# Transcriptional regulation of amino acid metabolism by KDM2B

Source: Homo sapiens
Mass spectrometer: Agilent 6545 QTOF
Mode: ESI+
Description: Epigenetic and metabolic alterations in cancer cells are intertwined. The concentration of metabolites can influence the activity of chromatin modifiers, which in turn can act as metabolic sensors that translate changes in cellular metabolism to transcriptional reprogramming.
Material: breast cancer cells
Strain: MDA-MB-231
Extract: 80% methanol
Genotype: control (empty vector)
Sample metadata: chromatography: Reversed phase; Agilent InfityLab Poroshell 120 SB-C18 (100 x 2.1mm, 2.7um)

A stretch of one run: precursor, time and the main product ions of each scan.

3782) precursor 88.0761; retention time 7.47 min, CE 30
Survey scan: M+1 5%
m/z: 56.050; y: 1
m/z: 69.071; y: 2
m/z: 70.066; y: 25
m/z: 72.999; y: 3
m/z: 88.076; y: 100

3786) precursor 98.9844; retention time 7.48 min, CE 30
m/z: 55.055; y: 1
m/z: 58.029; y: 1
m/z: 71.050; y: 2
m/z: 72.884; y: 1
m/z: 81.071; y: 1
m/z: 82.896; y: 1
m/z: 83.086; y: 2
m/z: 98.985; y: 100

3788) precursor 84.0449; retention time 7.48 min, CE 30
m/z: 55.055; y: 3
m/z: 56.050; y: 18
m/z: 71.952; y: 1
m/z: 84.045; y: 100

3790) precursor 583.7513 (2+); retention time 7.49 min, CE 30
m/z: 86.097; y: 90
m/z: 132.742; y: 16
m/z: 136.076; y: 100
m/z: 165.055; y: 36
m/z: 182.082; y: 39
m/z: 187.072; y: 19
m/z: 262.073; y: 17
m/z: 279.096; y: 16
m/z: 291.714; y: 17
m/z: 296.125; y: 19
m/z: 312.051; y: 27
m/z: 344.312; y: 16
m/z: 551.917; y: 52
m/z: 1043.313; y: 18

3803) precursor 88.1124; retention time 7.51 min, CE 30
m/z: 70.066; y: 100
m/z: 72.999; y: 11

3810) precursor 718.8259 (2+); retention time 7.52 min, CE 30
m/z: 102.055; y: 29
m/z: 150.058; y: 39
m/z: 217.082; y: 38
m/z: 245.077; y: 73
m/z: 261.090; y: 38
m/z: 686.371; y: 42
m/z: 815.419; y: 46
m/z: 916.455; y: 24
m/z: 944.457; y: 100
m/z: 945.448; y: 39
m/z: 1015.536; y: 39
m/z: 1043.529; y: 29
m/z: 1158.542; y: 44
m/z: 1159.529; y: 23

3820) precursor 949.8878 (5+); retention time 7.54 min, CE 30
m/z: 403.228; y: 29
m/z: 722.873; y: 29
m/z: 826.687; y: 36
m/z: 977.520; y: 39
m/z: 977.838; y: 27
m/z: 1031.524; y: 29
m/z: 1094.572; y: 34
m/z: 1094.812; y: 30
m/z: 1101.572; y: 32
m/z: 1170.615; y: 34
m/z: 1444.725; y: 100
m/z: 1445.715; y: 67
m/z: 1446.750; y: 31
m/z: 1465.785; y: 29

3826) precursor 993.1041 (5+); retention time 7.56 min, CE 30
m/z: 830.907; y: 80
m/z: 831.407; y: 86
m/z: 936.487; y: 62
m/z: 977.527; y: 61
m/z: 977.846; y: 59
m/z: 989.905; y: 60
m/z: 990.289; y: 59
m/z: 1087.293; y: 62
m/z: 1101.578; y: 77
m/z: 1148.339; y: 66
m/z: 1148.855; y: 84
m/z: 1465.786; y: 66
m/z: 1660.823; y: 100
m/z: 1661.786; y: 72

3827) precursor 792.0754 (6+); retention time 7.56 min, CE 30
m/z: 355.159; y: 32
m/z: 403.228; y: 33
m/z: 643.304; y: 32
m/z: 714.360; y: 40
m/z: 722.873; y: 100
m/z: 723.373; y: 74
m/z: 774.152; y: 40
m/z: 789.385; y: 43
m/z: 827.936; y: 34
m/z: 828.429; y: 35
m/z: 907.465; y: 35
m/z: 916.369; y: 47
m/z: 1444.722; y: 41
m/z: 1445.715; y: 32

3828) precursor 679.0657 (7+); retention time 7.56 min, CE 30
m/z: 403.229; y: 23
m/z: 442.233; y: 27
m/z: 543.273; y: 20
m/z: 585.248; y: 58
m/z: 656.365; y: 23
m/z: 685.358; y: 29
m/z: 714.358; y: 36
m/z: 716.297; y: 33
m/z: 722.873; y: 100
m/z: 723.371; y: 84
m/z: 723.869; y: 25
m/z: 787.310; y: 21
m/z: 907.466; y: 24
m/z: 916.372; y: 29

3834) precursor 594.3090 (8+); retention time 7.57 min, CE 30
m/z: 403.228; y: 51
m/z: 442.226; y: 36
m/z: 532.274; y: 47
m/z: 543.276; y: 41
m/z: 544.202; y: 36
m/z: 585.250; y: 100
m/z: 628.362; y: 36
m/z: 643.309; y: 39
m/z: 656.363; y: 48
m/z: 714.366; y: 50
m/z: 716.286; y: 41
m/z: 722.878; y: 54
m/z: 723.374; y: 53
m/z: 916.376; y: 35

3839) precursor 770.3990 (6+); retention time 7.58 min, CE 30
m/z: 344.130; y: 34
m/z: 355.160; y: 34
m/z: 658.836; y: 88
m/z: 659.341; y: 71
m/z: 661.321; y: 34
m/z: 774.400; y: 38
m/z: 787.334; y: 39
m/z: 826.427; y: 40
m/z: 901.793; y: 43
m/z: 907.470; y: 41
m/z: 916.376; y: 50
m/z: 977.527; y: 40
m/z: 1316.666; y: 100
m/z: 1317.679; y: 62
